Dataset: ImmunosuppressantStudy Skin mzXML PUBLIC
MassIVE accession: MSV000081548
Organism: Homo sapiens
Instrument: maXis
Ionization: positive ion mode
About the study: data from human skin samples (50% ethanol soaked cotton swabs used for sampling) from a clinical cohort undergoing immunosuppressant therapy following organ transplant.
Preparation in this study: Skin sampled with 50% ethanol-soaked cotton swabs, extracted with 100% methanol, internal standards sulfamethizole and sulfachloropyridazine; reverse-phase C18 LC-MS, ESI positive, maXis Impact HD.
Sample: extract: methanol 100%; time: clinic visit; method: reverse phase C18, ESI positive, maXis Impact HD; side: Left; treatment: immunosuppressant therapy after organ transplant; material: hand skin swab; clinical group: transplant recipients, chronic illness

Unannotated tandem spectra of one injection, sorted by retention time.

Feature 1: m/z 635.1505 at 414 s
633.454 12
613.336 3
421.247 4
377.214 4
375.197 3
311.295 14
285.271 3
284.268 21
284.177 4
283.263 100
283.175 6
239.150 3
184.074 13
177.114 13
166.091 3
133.088 16
109.102 3
89.059 10

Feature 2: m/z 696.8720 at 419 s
377.214 4
375.197 3
331.176 3
311.296 5
301.065 4
299.065 5
284.268 22
283.264 100
283.175 5
227.129 7
207.103 4
177.112 16
147.047 6
146.090 4
144.075 4
133.086 19
124.080 4
89.058 4

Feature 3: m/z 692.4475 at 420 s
507.273 4
378.222 4
377.216 4
333.189 4
311.293 10
309.280 4
285.268 3
284.267 25
283.264 100
283.176 7
239.148 3
221.139 6
199.093 3
188.105 5
184.075 3
177.113 12
133.086 14
89.060 5

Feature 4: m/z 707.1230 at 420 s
705.402 9
704.444 5
443.364 5
437.237 7
421.240 8
377.215 9
312.297 36
311.294 100
284.265 19
283.264 93
283.175 10
188.105 8
177.112 16
133.087 21
117.088 5
102.068 5
89.059 8
87.043 9

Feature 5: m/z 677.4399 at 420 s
675.442 3
675.384 3
421.242 4
377.215 4
333.189 4
311.293 4
287.149 3
285.273 3
284.266 21
283.264 100
283.176 5
281.250 3
199.094 4
177.114 13
166.089 3
149.133 3
133.087 9
89.059 4

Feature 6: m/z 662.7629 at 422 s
636.697 4
407.331 4
349.186 4
333.188 5
312.294 5
311.294 7
284.267 21
283.263 100
283.176 4
210.116 4
184.074 4
177.112 13
175.095 4
166.089 4
133.086 12
95.087 3
89.060 6
87.046 5

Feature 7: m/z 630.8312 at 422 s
569.311 3
516.326 4
421.246 5
377.214 5
333.195 5
312.298 5
311.293 17
285.271 3
284.268 14
283.262 100
283.177 4
177.114 9
133.086 13
123.118 3
111.113 4
102.069 4
95.082 3
89.058 7

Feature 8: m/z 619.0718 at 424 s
617.422 12
617.335 11
558.018 20
540.005 22
477.988 19
475.992 8
455.985 8
413.976 6
377.173 6
331.954 5
329.964 6
312.297 5
311.296 11
284.267 18
283.263 100
177.111 11
133.085 13
95.086 7

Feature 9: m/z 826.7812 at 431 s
815.455 4
467.335 8
465.334 8
377.217 4
312.298 30
311.294 100
283.266 6
283.173 5
267.267 4
265.163 5
243.118 4
221.138 6
213.110 4
178.115 4
177.113 14
133.087 18
131.069 4
89.058 6

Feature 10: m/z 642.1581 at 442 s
639.349 3
613.340 3
435.220 3
421.243 6
377.214 7
333.189 6
331.174 3
312.298 27
311.295 100
283.264 5
283.175 6
232.133 3
221.141 3
177.113 18
146.094 3
133.086 16
89.060 13
87.045 3

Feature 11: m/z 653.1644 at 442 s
651.421 6
650.429 5
613.330 7
483.324 5
421.239 6
377.215 7
333.192 5
313.298 5
312.297 25
311.295 100
283.264 10
283.173 7
221.139 8
184.074 26
177.113 13
134.090 5
133.086 22
89.059 7

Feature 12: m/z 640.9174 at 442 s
551.299 4
525.283 4
481.266 4
377.218 7
375.198 4
333.186 3
313.301 5
312.298 18
311.295 100
283.263 4
283.176 6
265.165 4
210.118 5
188.105 7
177.113 10
144.078 6
133.086 13
89.059 8

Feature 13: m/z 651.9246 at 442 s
649.428 11
596.332 7
551.306 7
481.265 6
377.211 8
333.190 7
313.298 5
312.296 49
311.295 100
311.237 7
283.266 8
221.138 13
203.114 5
188.111 7
184.074 29
177.112 20
133.086 17
89.060 6

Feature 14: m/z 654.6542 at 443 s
652.406 9
651.421 11
481.331 7
377.216 11
312.300 31
311.295 100
283.262 17
227.131 7
205.123 9
184.075 19
178.116 8
177.112 15
133.085 19
127.075 8
117.091 7
97.106 11
97.063 8
89.059 11

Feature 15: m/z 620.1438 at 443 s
558.016 11
540.005 29
478.978 5
477.993 12
475.998 7
455.991 7
421.242 8
413.978 5
393.974 10
377.217 10
312.296 30
311.295 100
289.940 5
283.175 9
221.138 8
177.112 17
133.086 20
89.060 6

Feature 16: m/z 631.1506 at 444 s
629.400 29
611.628 11
421.234 11
397.213 12
377.218 15
359.178 11
335.181 11
333.172 21
331.166 11
312.299 32
311.294 100
289.165 11
284.271 11
246.234 13
177.115 13
133.086 18
95.047 12
89.061 29

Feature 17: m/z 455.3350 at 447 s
455.334 100
403.295 3
253.141 3
241.133 3
210.119 3
199.158 4
187.154 3
150.101 3
149.131 2
143.071 3
137.135 4
135.117 3
127.118 3
125.061 3
109.103 2
107.080 3
95.083 5
81.069 2

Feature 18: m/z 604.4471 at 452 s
604.447 100
601.322 3
421.240 4
415.239 3
411.356 3
363.250 3
312.300 3
311.291 9
305.165 3
283.262 3
283.175 3
276.146 3
249.133 3
227.131 3
166.093 3
153.088 3
149.087 3
133.089 8

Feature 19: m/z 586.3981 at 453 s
586.399 70
584.882 27
584.379 26
571.542 44
570.532 85
569.530 100
377.210 19
321.243 20
311.298 62
291.160 19
283.264 25
255.239 19
229.127 20
199.134 26
177.114 33
133.087 59
132.089 20
95.086 23

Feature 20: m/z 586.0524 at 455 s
584.380 8
570.527 5
569.525 9
421.238 5
333.187 8
331.173 5
313.303 6
312.299 18
311.295 100
283.265 5
283.175 7
253.106 5
221.138 6
188.107 5
177.111 10
133.086 13
125.098 5
89.061 9

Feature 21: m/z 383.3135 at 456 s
383.314 100
311.276 2
271.317 3
270.314 6
215.251 3
212.237 4
187.145 2
175.147 3
169.104 3
157.092 2
135.115 3
113.095 3
111.046 3
110.105 3
95.078 3
85.061 3

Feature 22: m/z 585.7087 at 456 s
513.340 6
507.288 5
421.242 7
377.213 8
313.301 6
312.299 25
311.295 100
309.277 6
243.118 5
191.105 5
177.115 19
159.119 5
135.119 5
133.086 23
109.099 10
97.100 12
95.087 8
89.062 7

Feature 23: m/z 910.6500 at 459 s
910.651 100
909.012 1
908.537 1
907.589 2
906.709 1
509.342 2
508.373 2
507.369 2
381.303 2
311.294 2
283.266 4
177.113 2
133.110 1
133.088 1
118.096 1

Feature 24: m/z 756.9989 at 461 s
753.486 3
701.397 4
377.215 5
333.187 4
312.298 16
311.295 100
283.263 19
283.172 7
254.146 4
243.117 3
227.129 3
221.142 5
199.098 5
189.131 4
177.111 13
133.086 15
124.083 5
89.058 9

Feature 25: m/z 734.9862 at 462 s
441.260 3
421.241 4
377.220 3
333.185 3
313.302 11
312.297 32
311.294 100
309.276 3
284.267 3
283.264 18
283.176 8
222.140 3
177.113 8
166.092 4
133.086 18
117.089 3
102.068 4
89.059 5

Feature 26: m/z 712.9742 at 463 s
657.359 4
377.210 6
313.289 5
312.299 25
311.294 100
284.266 6
283.262 24
265.253 4
221.141 7
181.089 5
177.112 8
135.118 4
134.088 5
133.087 21
131.068 4
95.086 4
89.060 5
87.041 4

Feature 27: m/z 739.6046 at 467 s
737.516 16
737.460 15
463.244 14
381.299 16
312.298 15
311.294 31
284.267 20
283.263 100
283.175 12
266.171 12
239.233 10
227.128 11
221.139 12
199.093 14
177.111 15
133.085 25
107.069 10
89.058 13

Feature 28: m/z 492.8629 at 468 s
473.332 70
445.326 88
387.273 100
371.239 75
369.261 65
342.310 70
313.279 81
251.073 96
217.148 65
199.172 63
175.161 61
173.154 95
168.039 67
137.089 60
133.103 60
127.138 63
117.095 61
96.089 72

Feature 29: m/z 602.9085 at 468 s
397.223 6
377.212 6
333.189 5
312.299 26
311.295 100
305.151 4
283.268 10
239.235 4
227.131 5
188.108 4
149.133 4
146.104 4
143.070 5
133.087 8
125.098 5
95.088 6
89.060 4
87.043 4

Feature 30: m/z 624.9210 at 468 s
623.031 31
622.431 3
622.029 100
558.014 7
540.005 17
477.991 3
455.995 4
415.970 3
413.977 5
393.974 6
352.944 3
317.172 3
312.298 3
311.295 20
285.178 3
283.262 7
167.995 3
95.083 4

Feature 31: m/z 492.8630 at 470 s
487.328 42
447.295 40
446.325 33
429.281 29
389.252 25
387.272 40
370.270 29
369.262 62
313.272 25
313.223 31
231.195 25
181.087 31
173.153 100
133.100 25
117.091 55
115.113 25
97.104 24
91.059 31

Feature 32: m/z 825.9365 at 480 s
443.269 4
377.217 8
333.188 5
331.184 3
311.294 10
289.165 4
284.266 27
283.263 100
232.134 3
221.136 5
210.121 5
195.104 3
177.112 10
163.084 4
147.048 5
133.085 9
90.064 4
89.059 5

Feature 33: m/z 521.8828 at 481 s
520.366 20
506.340 19
503.350 18
487.324 24
485.345 19
445.313 36
429.286 30
427.304 26
389.252 40
387.270 19
372.244 19
371.242 31
369.263 22
331.206 21
233.176 36
173.154 100
117.090 55
115.111 64

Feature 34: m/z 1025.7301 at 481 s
1025.730 100
1023.788 1
1023.659 1
1022.778 1
1021.776 2
311.293 1
290.242 1
284.270 1
283.263 8
233.176 1
231.195 2
174.157 1
173.153 3
133.084 1
117.092 1
115.114 1

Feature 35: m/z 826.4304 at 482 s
796.381 5
795.378 3
727.402 3
377.217 7
331.168 3
312.301 3
311.295 12
284.266 23
283.263 100
283.175 4
281.250 3
243.120 3
232.128 3
199.096 3
177.112 14
166.088 4
133.087 13
89.059 3

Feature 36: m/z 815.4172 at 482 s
429.092 4
377.215 5
333.186 5
312.297 4
311.295 9
284.267 23
283.263 100
283.174 5
221.138 5
207.106 12
188.105 5
177.113 11
163.077 5
147.046 7
133.086 21
119.051 7
117.092 4
89.060 11

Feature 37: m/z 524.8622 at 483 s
524.861 100
522.596 42
516.770 3
508.420 3
488.322 4
447.298 4
427.311 3
331.197 4
233.174 3
216.999 4
209.118 3
173.152 5
161.094 3
149.094 5
145.100 3
131.087 3
116.128 3
111.118 4

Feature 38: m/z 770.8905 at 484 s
377.212 6
333.187 6
311.294 7
284.268 24
283.263 100
251.130 11
225.045 7
221.137 6
207.104 11
188.101 7
177.112 17
167.055 8
163.079 11
159.102 7
147.047 10
133.086 26
119.052 14
89.060 12

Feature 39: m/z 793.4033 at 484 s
791.564 4
791.475 4
377.211 7
312.296 6
311.295 9
285.268 6
284.267 20
283.263 100
255.231 4
221.138 7
207.104 4
177.111 17
167.053 4
163.078 4
159.103 4
133.086 19
119.051 4
89.060 7

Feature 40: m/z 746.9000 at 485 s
429.092 4
421.241 7
311.294 11
285.269 5
284.268 20
283.263 100
239.092 4
207.107 8
189.095 5
177.111 15
167.055 5
166.089 4
163.079 9
147.048 8
133.086 23
119.052 8
117.092 4
89.059 9

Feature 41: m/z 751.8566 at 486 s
751.856 40
749.480 5
485.309 3
377.215 6
333.188 3
311.295 8
285.264 4
284.266 23
283.263 100
283.178 4
255.233 3
239.235 4
221.139 3
177.112 14
144.076 5
133.086 11
117.093 3
89.059 6

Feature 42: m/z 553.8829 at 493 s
553.884 100
551.631 26
551.384 8
550.627 19
544.397 3
506.349 3
503.351 3
445.315 4
371.239 4
331.201 3
313.198 3
312.227 3
311.221 3
283.260 4
231.194 3
227.195 4
173.154 5
115.112 3

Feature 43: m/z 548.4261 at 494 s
546.359 24
531.370 31
505.340 38
489.323 20
485.348 22
447.290 23
445.316 27
427.301 19
387.269 19
371.239 50
311.221 22
299.350 17
298.349 39
233.173 21
232.203 19
227.160 18
173.155 100
117.092 19

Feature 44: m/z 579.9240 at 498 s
578.410 33
577.404 24
563.377 17
487.325 18
485.344 21
447.291 21
429.281 21
387.270 21
371.236 27
369.264 18
263.162 20
231.193 25
174.156 25
173.154 100
171.148 18
133.064 17
117.091 38
115.112 51

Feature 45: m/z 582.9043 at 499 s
582.904 100
564.377 1
563.378 2
447.289 2
429.282 2
427.307 1
387.271 2
371.240 3
369.262 1
313.199 1
311.219 3
293.178 2
283.262 2
255.162 1
195.098 1
173.152 3
171.139 3
115.111 3

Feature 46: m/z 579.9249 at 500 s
563.383 17
505.331 14
487.323 12
485.342 12
447.293 16
429.284 29
389.253 13
387.275 19
371.242 34
369.260 19
311.220 24
289.237 12
233.176 17
231.196 32
175.135 14
173.154 100
117.091 33
115.112 42

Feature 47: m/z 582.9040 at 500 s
582.904 100
563.375 2
487.321 1
429.285 1
387.273 1
371.244 1
369.262 1
293.175 1
173.155 3
115.111 1

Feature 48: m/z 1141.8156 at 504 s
1141.816 100
1139.861 2
1138.865 3
1137.852 4
1017.686 2
602.413 2
589.399 3
479.370 2
423.355 2
311.294 4
232.202 2
223.126 2
175.132 2
174.156 4
173.154 8
118.094 2
117.093 2
115.110 2

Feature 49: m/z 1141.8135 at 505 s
1141.815 100
1139.739 6
1137.758 5
924.563 5
673.447 5
657.444 7
635.447 6
634.441 5
633.430 8
533.384 19
531.363 5
487.364 6
312.303 8
311.297 9
309.279 5
284.277 5
283.260 18
173.155 6

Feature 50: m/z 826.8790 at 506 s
823.555 7
798.491 7
513.333 7
487.285 6
483.371 6
421.244 7
399.234 8
377.217 9
312.301 10
311.294 56
309.281 7
284.267 19
283.264 100
255.228 7
227.133 6
177.114 12
149.129 6
133.085 11

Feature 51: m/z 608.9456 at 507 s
601.432 26
487.320 20
447.299 24
445.323 26
429.284 34
387.272 19
372.244 18
371.239 29
369.261 20
311.289 21
283.265 43
253.209 20
231.198 21
175.135 19
174.159 28
173.154 100
117.092 65
115.113 35

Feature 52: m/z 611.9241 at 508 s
611.925 100
563.384 1
544.393 1
505.333 1
485.342 1
430.293 1
429.280 3
389.251 1
371.240 2
369.266 2
313.204 1
283.263 2
255.153 2
231.194 1
173.156 4
117.093 2
115.112 2
101.069 2

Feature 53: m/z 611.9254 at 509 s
611.925 100
609.452 1
561.394 1
487.324 1
445.316 1
429.282 1
427.305 1
387.272 1
371.236 1
369.260 1
311.222 1
231.196 1
174.159 1
173.155 4
117.093 1
115.113 1

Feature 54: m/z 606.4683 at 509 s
604.433 11
603.422 11
447.291 13
445.314 13
429.279 19
427.302 13
387.271 17
371.241 24
369.262 20
313.201 11
311.219 12
289.236 12
233.176 21
231.195 20
174.158 17
173.154 100
117.091 44
115.112 49

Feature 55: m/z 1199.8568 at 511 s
1199.858 100
1197.914 1
1197.846 1
1196.907 3
1195.903 4
1194.905 1
233.178 1
232.198 2
231.195 2
175.134 1
174.157 1
173.154 7
117.092 1
116.116 1
115.111 3

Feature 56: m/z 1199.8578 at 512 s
1199.857 100
1197.892 2
1196.913 3
1195.902 5
1194.908 2
633.433 1
617.454 1
561.423 1
232.198 1
231.195 1
175.133 1
174.160 2
173.154 10
165.091 1
117.090 2
116.113 2
115.146 1
115.111 4

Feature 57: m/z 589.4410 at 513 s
587.553 100
587.406 100
571.393 68
569.459 46
433.323 40
428.364 49
378.231 42
335.213 70
307.186 88
263.165 75
227.129 74
195.103 53
171.089 40
169.027 43
117.087 67
111.083 42
95.088 41
89.062 52

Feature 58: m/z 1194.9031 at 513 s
1194.904 50
533.406 6
347.280 8
290.241 7
289.237 10
233.176 11
231.194 41
191.168 8
175.131 6
174.157 14
173.154 100
173.116 10
159.141 7
157.120 13
135.104 6
117.090 25
115.112 55
101.092 8

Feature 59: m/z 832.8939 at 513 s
832.893 100
829.589 15
829.545 12
477.355 10
421.238 11
311.292 13
283.262 24
255.233 12
227.130 12
207.107 10
177.113 24
167.056 10
163.081 18
159.101 12
151.066 9
147.049 9
133.087 20
89.060 21

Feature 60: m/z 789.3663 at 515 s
789.365 100
787.548 28
786.542 4
785.548 5
311.296 8
309.276 4
299.064 4
283.265 12
239.095 6
221.141 5
207.104 9
177.112 11
167.055 6
163.079 10
147.047 8
133.086 11
119.052 10
89.060 14

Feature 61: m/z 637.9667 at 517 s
635.447 24
543.391 21
445.313 20
429.281 25
387.272 22
371.240 39
369.258 26
311.222 19
309.283 16
283.264 20
233.176 19
231.196 41
175.135 32
174.158 16
173.154 100
118.092 15
117.091 24
115.111 44

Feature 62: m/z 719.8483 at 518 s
717.491 51
429.085 18
312.295 16
311.295 84
284.267 17
283.263 100
251.130 23
239.095 24
207.104 34
189.095 28
177.112 20
167.054 22
163.079 48
147.049 45
145.070 19
133.085 59
119.052 69
89.060 38

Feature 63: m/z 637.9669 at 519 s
635.463 12
621.418 11
487.321 12
485.344 11
445.311 12
429.282 18
427.303 12
371.238 29
369.263 15
311.220 12
233.176 18
231.196 29
214.154 10
175.134 14
174.157 15
173.154 100
117.092 29
115.111 35

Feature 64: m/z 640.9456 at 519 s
640.946 100
487.328 1
429.282 1
387.272 1
371.240 1
369.260 1
311.220 1
231.196 1
173.154 3
117.091 1
115.111 2

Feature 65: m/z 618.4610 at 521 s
615.466 33
615.420 61
540.006 100
477.989 58
455.986 44
429.367 29
411.361 38
394.348 27
393.968 37
393.347 33
363.214 48
335.183 54
333.168 85
331.148 40
311.299 32
175.136 28
117.093 27
95.088 30

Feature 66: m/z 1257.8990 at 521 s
1257.900 100
1255.937 3
1254.958 5
1253.945 4
1252.944 2
887.217 1
781.475 1
703.496 1
406.325 1
347.284 1
232.203 2
231.198 3
175.135 2
174.157 2
173.154 10
117.091 2
116.117 2
115.112 4

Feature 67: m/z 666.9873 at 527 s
487.322 16
429.284 19
427.304 16
387.274 15
371.241 14
369.261 13
311.294 13
309.278 18
289.238 10
283.262 35
233.176 27
231.196 40
185.134 11
175.132 21
174.158 11
173.154 100
117.091 30
115.112 37

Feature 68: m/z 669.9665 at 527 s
669.967 100
485.345 1
445.316 1
429.281 2
427.301 2
417.225 1
411.362 2
387.274 1
371.245 2
369.260 2
313.199 1
311.218 1
283.265 1
231.194 2
174.157 2
173.154 6
117.092 1
115.112 3

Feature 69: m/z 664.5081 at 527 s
662.464 18
661.462 14
487.324 17
485.340 18
429.282 17
387.271 14
371.242 24
369.260 19
311.293 15
284.267 16
283.264 37
233.175 21
231.196 35
175.133 23
174.157 17
173.154 100
117.091 43
115.112 37

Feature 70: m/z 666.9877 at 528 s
485.344 10
445.313 10
429.281 23
427.303 11
387.272 10
371.240 24
369.260 19
311.219 13
289.236 10
283.262 10
255.156 10
233.175 19
231.195 36
175.133 12
174.158 14
173.154 100
117.091 37
115.112 52

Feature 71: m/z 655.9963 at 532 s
653.562 12
543.385 12
499.376 12
429.282 33
412.365 19
411.361 55
402.234 12
401.230 69
399.221 11
369.264 12
311.217 13
255.153 12
233.174 35
231.197 14
173.153 100
133.084 13
117.092 25
115.112 30

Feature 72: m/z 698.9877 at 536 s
698.988 100
601.433 1
487.325 2
445.316 1
429.282 3
427.300 1
417.225 1
371.241 1
369.263 2
311.217 1
283.264 1
255.159 1
231.194 2
214.155 1
185.134 1
173.154 7
117.090 3
115.111 3

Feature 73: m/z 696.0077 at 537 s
487.323 10
445.312 10
429.282 18
387.271 10
371.240 15
369.260 16
311.218 12
309.280 11
289.238 12
233.175 16
231.196 33
214.155 15
185.134 9
175.133 10
174.157 13
173.154 100
117.091 28
115.112 36

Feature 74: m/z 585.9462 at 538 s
583.451 100
583.231 6
412.366 5
411.363 10
398.224 5
333.205 7
329.209 12
302.184 7
301.147 9
277.140 4
255.227 7
177.115 6
175.116 5
171.138 5
125.106 4
109.063 5
107.092 4
89.062 4
